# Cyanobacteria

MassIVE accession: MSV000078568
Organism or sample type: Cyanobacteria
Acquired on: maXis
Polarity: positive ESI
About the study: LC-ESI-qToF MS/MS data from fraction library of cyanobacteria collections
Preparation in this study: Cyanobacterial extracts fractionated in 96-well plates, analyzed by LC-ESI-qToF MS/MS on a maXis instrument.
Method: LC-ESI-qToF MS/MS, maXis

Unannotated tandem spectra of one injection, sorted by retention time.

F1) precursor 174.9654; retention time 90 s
# m/z	Intensity [%]
116.006	100
146.007	75
107.000	62
137.003	53
97.994	42
125.011	25
107.997	19
117.004	17
156.962	17
138.003	13
134.979	10
158.962	9
136.958	8
134.949	8
89.977	8
115.017	8
75.904	7
114.101	7
158.116	7
120.001	7
138.995	7
90.981	7
161.124	7
142.988	6
158.017	6
98.989	6
156.012	6
118.001	6
116.978	6
157.959	6
162.974	6
159.160	6
163.017	6
134.078	6
108.991	5

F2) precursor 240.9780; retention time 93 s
# m/z	Intensity [%]
162.973	100
180.984	46
198.998	16
164.970	15
140.970	12
200.081	11
146.010	10
84.960	10
201.062	10
163.979	9
175.934	9
223.067	8
225.009	8
165.976	8
182.983	8
238.986	8
147.950	8
163.944	8
168.976	8
136.928	8
172.979	7
178.972	7
163.101	7
163.158	5

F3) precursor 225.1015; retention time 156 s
# m/z	Intensity [%]
207.099	100
141.959	39
109.064	32
188.131	30
194.928	29
134.979	26
200.052	24
171.065	24
145.054	23
159.022	23
220.051	23
131.085	23
181.993	23
186.989	23
165.046	22
149.027	22
183.066	22
123.114	21
139.041	21
201.931	21
113.965	21
142.993	21
161.096	21
166.966	21
139.011	21
140.012	21
141.112	21
91.062	20
134.957	20
138.966	20
162.043	20
168.069	20
183.039	20
128.963	19
163.040	19
178.054	19

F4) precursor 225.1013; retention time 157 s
# m/z	Intensity [%]
207.100	100
196.956	42
97.077	29
223.093	27
185.942	25
208.105	24
183.985	23
114.970	23
148.005	23
173.948	22
138.971	22
207.140	22
200.974	21
119.084	21
179.041	21
119.937	20
116.970	20
192.090	20
211.066	20
165.008	19
223.132	19
211.946	19
186.964	18
207.058	18
161.997	17
141.964	17
184.080	17
141.948	17
195.039	16
163.022	16
186.092	16
196.937	16
165.092	15

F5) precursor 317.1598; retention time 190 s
# m/z	Intensity [%]
203.106	100
240.990	66
135.056	65
297.152	62
315.165	58
315.130	54
249.119	53
257.116	51
298.152	50
220.101	50
267.707	48
278.116	48
137.096	47
161.139	47
315.100	47
189.082	46
198.143	45
246.102	45
134.976	44
223.022	43
315.225	43
258.997	42
297.103	42
315.195	42
191.019	40
259.022	40
135.117	40
205.066	40
214.127	40
268.120	40
97.067	39
109.099	39
171.133	39
247.140	39
125.056	38
136.075	38

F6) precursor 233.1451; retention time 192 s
# m/z	Intensity [%]
163.078	100
163.112	79
107.084	79
105.071	58
217.160	52
149.062	49
173.131	48
231.103	46
135.080	44
135.116	43
119.088	42
133.105	42
193.120	42
215.144	38
137.061	36
123.114	35
184.045	35
147.083	32
165.130	31
205.137	31
121.102	31
179.110	30
151.106	30
177.092	30
184.969	30
207.097	30
147.989	29
216.142	29
138.962	28
153.058	28
214.095	28
161.132	27
191.140	27
202.141	27
231.140	27
109.068	27

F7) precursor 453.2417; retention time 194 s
# m/z	Intensity [%]
273.147	100
274.149	28
203.103	11
451.227	10
277.151	5

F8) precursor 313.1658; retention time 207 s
# m/z	Intensity [%]
291.087	100
203.108	84
121.064	80
274.150	77
311.168	77
177.091	72
111.045	69
180.073	67
237.081	67
169.069	65
294.969	64
269.118	63
267.088	62
95.094	60
293.109	60
131.006	59
193.993	59
196.013	59
233.157	59
237.176	57
167.010	56
223.081	56
275.067	56
164.086	55
281.104	55
297.185	55
176.985	54
205.117	54
261.140	54
266.032	54
119.097	53
150.071	53
163.116	53
295.089	53
251.202	52
284.135	52

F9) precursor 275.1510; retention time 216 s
# m/z	Intensity [%]
273.146	100
273.188	62
109.064	54
109.101	53
195.098	51
197.149	49
173.098	44
232.142	43
151.045	39
196.104	36
151.112	34
187.076	32
215.072	31
124.996	30
161.011	30
194.079	30
181.132	29
132.081	29
151.011	29
203.113	29
113.021	28
134.983	28
169.100	28
211.098	28
146.108	27
165.937	27
179.073	27
208.124	27
227.056	27
110.974	27
197.026	26
211.998	26
193.104	26
236.148	26
122.070	25
161.094	25

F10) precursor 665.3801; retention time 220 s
# m/z	Intensity [%]
438.194	100
437.192	53
313.184	42
663.332	41
599.364	40
439.019	39
333.211	38
183.047	37
261.230	37
288.926	37
287.173	36
325.188	36
641.759	36
213.074	35
361.159	35
214.990	35
466.896	34
284.068	33
136.939	32
237.082	32
561.013	32
643.000	32
189.131	32
381.115	32
162.025	31
351.155	31
442.211	31
461.245	31
193.050	30
331.205	30
337.121	30
341.333	30
558.127	30
582.115	30
121.099	29
173.062	29

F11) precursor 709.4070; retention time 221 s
# m/z	Intensity [%]
437.193	100
453.176	33
345.168	27
320.207	26
458.731	24
207.097	22
107.096	22
309.119	22
351.225	22
303.153	21
246.927	21
301.202	21
355.203	21
375.167	21
672.398	20
237.072	20
305.170	20
690.415	20
277.097	19
280.171	19
297.174	19
347.171	19
353.785	19
402.202	19
552.288	19
314.859	19
355.670	19
498.289	19
533.287	19
139.032	19
185.132	19
268.081	19
314.909	19
367.386	19
391.209	19
675.084	19

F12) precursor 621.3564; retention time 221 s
# m/z	Intensity [%]
165.120	100
438.193	86
619.331	70
411.140	69
221.162	58
364.922	58
493.772	58
540.019	55
123.116	54
153.058	54
342.176	54
396.075	54
165.056	53
279.115	52
161.099	50
188.125	50
333.023	50
443.187	50
109.105	48
150.073	47
371.195	47
619.293	47
182.103	46
259.176	46
356.132	46
484.944	46
519.198	46
543.108	46
561.261	46
319.193	45
322.945	45
463.243	45
521.282	45
235.054	44
465.177	44
578.246	44

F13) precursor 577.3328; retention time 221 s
# m/z	Intensity [%]
575.269	100
291.167	96
325.173	89
267.095	87
413.088	83
234.149	82
331.191	79
548.786	79
163.152	77
377.170	77
235.094	76
264.188	76
454.797	76
536.500	76
317.141	73
274.942	69
522.764	69
500.159	68
143.002	65
194.101	65
205.157	65
207.103	65
319.176	65
363.156	65
366.658	65
177.094	63
196.111	63
205.123	63
225.084	63
235.051	63
241.121	63
388.663	63
457.138	63
231.089	62
249.074	62
329.263	62

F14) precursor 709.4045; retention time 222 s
# m/z	Intensity [%]
437.196	100
189.126	28
457.738	28
456.220	26
320.339	25
438.199	25
268.965	24
414.148	24
443.706	23
207.066	23
532.052	22
597.583	22
247.130	21
605.211	21
207.100	21
291.190	21
431.214	20
351.184	20
177.086	19
219.101	19
375.125	19
161.091	19
191.024	19
235.164	19
331.180	19
350.182	19
408.167	19
423.204	19
569.236	19
574.171	19
165.128	18
283.160	18
369.177	18
377.221	18
517.435	18
529.310	18

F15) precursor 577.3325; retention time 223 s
# m/z	Intensity [%]
247.040	100
575.261	98
419.227	91
127.115	88
121.102	80
275.219	80
435.125	80
574.343	80
177.060	77
310.177	74
311.127	74
557.305	72
124.990	71
217.155	71
303.088	71
315.114	71
329.177	69
400.337	69
528.477	69
226.079	68
305.181	68
349.155	68
386.047	68
389.162	68
510.685	68
133.105	66
167.106	66
226.951	66
253.104	66
345.165	66
387.895	66
482.179	66
483.010	66
529.008	66
575.412	66
141.055	65

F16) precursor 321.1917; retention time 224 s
# m/z	Intensity [%]
195.099	100
243.136	46
162.973	34
302.184	17
319.225	16
184.977	15
217.123	15
240.989	15
261.140	15
146.048	14
145.105	12
256.102	12
273.150	12
259.095	12
262.157	12
120.990	12
152.077	11
319.178	11
161.061	11
173.133	11
193.052	11
193.118	11
210.971	11
207.106	10
215.131	10
285.957	10
172.129	10
179.100	10
182.095	10
136.082	10
157.100	10
180.985	10
242.991	10
261.163	10
160.095	10
188.098	10

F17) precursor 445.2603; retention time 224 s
# m/z	Intensity [%]
403.209	100
352.173	93
285.146	91
105.071	86
179.206	84
151.119	83
273.854	83
373.196	81
149.056	78
206.045	78
225.888	77
239.195	74
387.170	74
239.069	72
346.897	72
236.087	71
247.177	71
212.076	70
243.176	70
287.129	70
299.048	70
107.051	67
145.105	67
223.093	67
239.090	67
343.230	67
247.199	65
257.084	65
400.221	65
405.152	65
164.058	64
183.039	64
195.017	64
270.148	64
399.201	64
443.177	64

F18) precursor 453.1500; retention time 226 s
# m/z	Intensity [%]
196.055	100
399.978	81
276.118	74
409.141	72
225.122	70
376.224	70
197.135	69
189.046	66
189.128	66
232.972	66
349.136	66
176.150	65
191.107	65
241.150	65
329.144	65
167.106	63
207.040	63
267.176	62
330.163	62
112.118	61
134.953	61
162.063	61
203.073	61
119.091	59
190.978	59
385.070	59
363.194	58
108.089	57
333.110	57
251.028	55
273.123	55
374.165	55
451.194	55
100.076	54
138.143	54
336.683	53

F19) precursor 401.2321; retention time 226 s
# m/z	Intensity [%]
268.068	100
309.187	87
236.093	84
189.161	81
217.155	79
320.671	79
163.037	76
181.014	75
379.722	75
211.069	74
320.190	74
195.098	72
381.197	71
244.102	69
295.048	69
358.171	69
399.174	68
181.116	66
347.116	66
362.148	66
119.082	65
243.083	65
257.062	65
361.159	65
150.102	63
207.132	63
163.108	62
273.156	62
330.326	62
109.100	60
192.063	60
205.052	60
264.787	60
277.048	59
287.146	59
294.105	59

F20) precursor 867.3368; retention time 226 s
# m/z	Intensity [%]
453.167	100
454.171	29
437.195	25
455.168	19
456.179	7
438.208	5
151.111	5
458.181	4

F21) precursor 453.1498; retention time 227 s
# m/z	Intensity [%]
451.227	100
261.082	98
375.177	80
409.117	80
277.933	76
423.877	69
185.132	65
197.105	65
277.194	65
194.090	64
279.102	64
285.120	64
132.076	61
370.889	61
257.164	60
187.157	59
446.188	59
230.086	57
246.102	57
293.157	57
315.117	57
259.105	56
301.178	56
289.139	55
371.928	55
376.892	55
442.688	55
181.049	53
185.052	53
263.096	53
271.205	53
286.118	53
308.112	53
375.208	53
384.144	53
191.074	52

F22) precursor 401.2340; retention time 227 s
# m/z	Intensity [%]
181.167	100
383.143	100
232.956	97
344.843	93
146.113	92
171.120	90
206.056	87
221.141	87
121.951	85
249.120	85
162.101	83
399.313	83
151.077	82
190.945	82
195.126	82
253.161	82
270.099	82
109.101	80
360.030	80
286.216	78
295.157	78
321.198	78
347.186	78
352.169	78
127.110	77
216.118	77
246.074	77
389.083	77
185.067	75
245.116	73
267.127	73
356.425	73
399.248	73
181.095	72
223.980	72
331.185	72

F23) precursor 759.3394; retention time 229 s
# m/z	Intensity [%]
437.195	100
438.198	27
287.095	12
757.420	12
433.146	12
529.228	11
119.089	11
285.213	9
165.127	9
265.163	9
476.199	9
595.283	9
222.051	9
319.151	9
207.106	9
335.092	9
352.158	8
455.162	8
692.760	8
164.081	8
319.186	8
345.172	8
564.266	8
660.079	8
276.091	8
277.180	8
478.985	8
191.041	8
375.209	8
424.196	8
170.977	7
527.965	7
181.015	7
238.152	7
450.820	7
506.049	7

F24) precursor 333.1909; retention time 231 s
# m/z	Intensity [%]
331.188	100
287.171	81
269.190	69
308.070	68
331.148	65
203.112	60
223.906	58
231.068	58
255.122	54
212.079	54
292.166	54
58.968	53
195.104	52
215.993	51
199.122	50
317.227	50
225.099	49
303.165	48
179.969	46
305.146	46
219.107	46
234.155	46
237.091	46
252.070	46
143.086	45
250.020	45
301.220	45
310.938	45
287.241	44
209.099	43
315.192	43
226.016	42
242.925	42
229.066	41
163.118	40
112.962	39

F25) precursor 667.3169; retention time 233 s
# m/z	Intensity [%]
345.168	100
665.402	27
346.169	21
215.110	11
457.973	11
432.195	10
307.131	10
417.863	10
135.002	10
136.054	9
413.234	9
491.180	9
337.922	9
437.204	9
451.141	9
391.927	8
290.102	8
185.097	8
189.159	8
347.188	8
209.113	8
345.235	8
347.227	8
381.200	8
643.288	8
359.194	8
421.275	8
560.250	8
597.267	8
665.352	8
177.023	8
187.027	8
474.791	8
648.093	8
137.051	7
251.066	7

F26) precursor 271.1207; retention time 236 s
# m/z	Intensity [%]
185.094	100
171.115	74
137.095	55
157.100	51
220.086	45
267.067	41
183.111	40
215.142	40
249.080	40
106.987	39
147.085	38
205.072	38
236.093	38
177.039	36
119.049	35
203.107	35
209.156	35
129.117	34
155.103	34
199.112	34
255.175	34
162.938	34
191.148	32
151.114	31
172.124	31
134.046	31
158.109	31
190.137	31
225.069	31
107.084	30
145.100	30
167.070	30
195.123	30
205.109	30
231.177	30
129.073	29

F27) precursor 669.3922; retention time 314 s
# m/z	Intensity [%]
165.128	100
387.138	65
614.639	65
557.789	64
329.173	62
450.541	60
517.807	57
175.158	54
164.160	53
187.079	53
561.150	53
475.225	52
137.131	51
305.104	51
564.640	51
627.909	51
207.092	49
255.138	49
657.729	49
296.156	48
497.774	48
633.322	48
639.749	48
226.961	47
242.286	47
279.023	47
441.249	47
237.118	46
321.163	45
365.223	45
384.195	45
408.892	45
594.197	45
649.410	45
341.116	44
363.179	44

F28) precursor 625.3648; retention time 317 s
# m/z	Intensity [%]
623.324	100
331.191	59
547.077	55
618.281	50
281.148	44
333.270	43
262.170	38
123.121	37
545.068	37
575.770	37
223.052	35
92.123	34
580.479	34
227.101	33
277.197	33
513.748	33
199.102	33
360.246	33
424.902	33
318.078	32
480.751	32
570.467	32
235.121	31
295.157	31
621.388	30
168.108	30
322.870	30
403.169	30
255.084	29
375.190	29
499.303	29
513.270	29
587.274	29
307.145	28
376.201	28
431.219	28

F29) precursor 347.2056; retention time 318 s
# m/z	Intensity [%]
301.173	100
215.165	77
272.035	77
109.103	74
159.115	74
199.990	74
316.157	70
135.083	69
269.040	68
137.838	66
173.136	66
252.086	66
258.204	66
301.890	66
271.097	65
219.178	62
344.344	62
109.066	61
254.204	61
255.128	61
277.035	61
123.079	60
165.097	57
181.127	57
298.160	57
306.138	57
327.204	57
271.154	56
323.224	56
163.073	55
167.154	55
191.143	55
255.097	55
303.036	55
323.059	55
80.921	53

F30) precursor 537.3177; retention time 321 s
# m/z	Intensity [%]
535.309	100
155.067	91
265.036	86
456.904	84
349.121	83
221.139	80
469.170	78
128.061	77
297.195	77
259.082	75
519.547	74
436.991	72
461.878	72
517.404	72
99.046	71
286.883	71
300.115	71
458.838	71
348.080	70
415.109	70
519.584	70
189.049	67
139.044	65
225.146	65
303.084	65
321.127	65
343.220	65
344.902	65
357.741	65
174.027	64
257.145	64
387.224	64
462.246	64
165.049	62
498.498	62
518.572	62

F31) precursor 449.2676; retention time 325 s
# m/z	Intensity [%]
374.886	100
290.122	89
373.123	84
447.279	79
413.120	75
147.056	71
336.877	70
165.125	68
200.157	68
188.112	67
265.140	66
327.190	66
191.911	64
215.104	64
323.124	64
213.197	63
141.010	62
206.110	62
310.113	62
145.102	60
168.111	60
224.982	60
322.162	60
137.056	59
187.095	59
227.098	59
272.896	59
126.037	58
167.111	58
230.165	58
306.890	58
385.158	58
447.197	58
345.978	56
368.100	56
446.758	56

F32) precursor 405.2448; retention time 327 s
# m/z	Intensity [%]
403.208	100
109.103	92
121.102	78
402.245	68
403.242	64
363.258	59
161.059	57
165.125	56
240.110	56
381.913	53
224.917	52
365.698	52
233.157	51
388.899	51
236.053	50
277.171	50
203.192	48
221.109	48
327.223	48
368.161	48
368.681	48
377.171	48
387.213	46
396.158	46
105.069	45
209.113	45
328.163	45
340.880	45
358.198	44
148.088	43
215.031	43
325.125	43
371.322	43
141.032	42
259.153	42
383.681	42

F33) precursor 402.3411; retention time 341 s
# m/z	Intensity [%]
283.264	100
359.147	24
284.256	21
270.898	15
377.169	15
81.961	15
312.210	14
335.173	14
119.087	14
399.251	14
298.184	13
191.146	13
244.043	12
276.072	12
307.152	12
159.115	12
387.237	12
275.203	12
377.067	12
201.059	11
201.081	11
334.226	11
187.035	11
199.111	11
283.304	11
137.058	11
165.038	11
131.079	10
219.068	10
355.262	10
143.072	10
190.165	10
235.167	10
293.133	10
229.121	10
284.230	10

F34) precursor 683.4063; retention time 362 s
# m/z	Intensity [%]
679.426	100
407.221	89
524.487	89
275.071	83
463.257	79
414.996	77
370.127	76
201.062	73
294.946	73
175.079	72
555.812	72
622.808	72
588.066	70
335.217	69
269.076	68
333.165	66
423.247	66
273.158	65
314.101	65
337.177	65
595.799	65
371.215	63
593.276	63
631.916	63
641.276	63
121.100	62
227.206	62
243.145	62
260.144	62
601.228	62
227.963	61
244.139	61
251.155	61
287.153	61
449.233	61
523.739	61

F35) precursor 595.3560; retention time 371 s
# m/z	Intensity [%]
299.223	100
199.091	94
588.274	83
212.062	80
147.082	79
230.113	79
501.859	79
331.168	77
337.107	77
510.285	77
530.795	77
171.060	76
205.137	76
384.652	76
416.725	76
287.143	73
422.162	73
281.148	71
325.167	71
374.170	71
164.045	70
282.130	70
585.867	70
593.277	70
301.147	68
303.163	68
378.014	68
183.082	67
261.176	67
369.239	67
203.107	65
496.722	65
189.088	64
415.133	64
463.827	64
179.070	62

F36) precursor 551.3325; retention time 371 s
# m/z	Intensity [%]
185.103	100
171.061	95
308.972	74
196.109	68
379.230	68
304.108	66
536.990	65
191.107	63
147.121	61
230.179	61
249.143	61
341.220	60
456.884	60
115.072	59
135.083	59
279.166	59
483.806	59
549.277	59
346.886	58
156.072	56
393.134	56
394.868	56
227.113	55
399.091	55
425.214	55
273.140	53
201.124	51
342.102	51
185.080	50
199.099	50
259.134	50
449.262	50
401.157	49
428.817	49
546.184	49
215.081	46

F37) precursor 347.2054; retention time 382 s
# m/z	Intensity [%]
301.177	100
191.142	48
345.207	30
309.182	29
302.185	22
263.099	22
135.078	20
233.146	19
209.110	19
192.121	18
255.720	18
147.123	17
155.071	17
234.106	17
257.153	17
345.172	17
83.097	16
99.983	16
209.012	16
254.998	16
272.988	16
158.190	16
318.004	16
329.206	16
145.100	16
279.905	16
109.097	15
219.066	15
98.099	15
177.100	15
235.134	15
306.096	15
158.996	15
275.159	15
205.075	14
248.927	14

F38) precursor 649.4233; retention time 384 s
# m/z	Intensity [%]
244.161	100
158.970	95
373.238	92
647.393	92
583.643	89
301.182	82
339.189	82
348.228	82
365.280	82
454.750	82
399.297	81
119.089	79
139.079	79
203.107	79
502.724	79
325.177	77
428.903	77
279.112	76
641.376	76
343.134	74
465.448	74
231.144	73
562.004	73
577.806	73
590.138	73
137.061	71
481.235	71
496.265	71
314.150	69
323.210	69
371.226	69
453.194	69
191.107	68
304.125	68
367.245	68
429.889	68

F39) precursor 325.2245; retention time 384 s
# m/z	Intensity [%]
233.153	100
279.195	38
191.144	20
145.101	15
191.113	12
205.773	12
205.163	11
164.165	11
245.896	11
260.944	11
228.113	10
190.137	10
163.032	10
176.118	9
247.096	9
303.310	9
161.104	9
224.093	9
247.970	9
264.140	9
298.078	9
95.087	9
306.793	8
175.113	8
192.146	8
172.119	8
209.983	8
221.142	8
255.138	8
267.274	8
282.902	8
133.101	8
202.053	8
292.275	8
323.221	8
163.076	7

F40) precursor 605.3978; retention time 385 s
# m/z	Intensity [%]
419.199	100
95.046	81
279.113	79
251.167	75
109.066	72
139.114	72
603.286	72
136.116	71
157.100	71
189.126	66
288.923	66
123.114	63
328.156	63
335.935	63
120.018	62
180.982	62
263.116	62
348.872	62
467.039	60
491.286	60
191.176	59
261.057	59
563.265	59
603.896	59
276.999	57
153.021	56
173.057	56
423.251	56
484.831	56
540.283	56
337.166	54
109.101	53
239.029	53
323.214	53
587.280	51
603.350	51
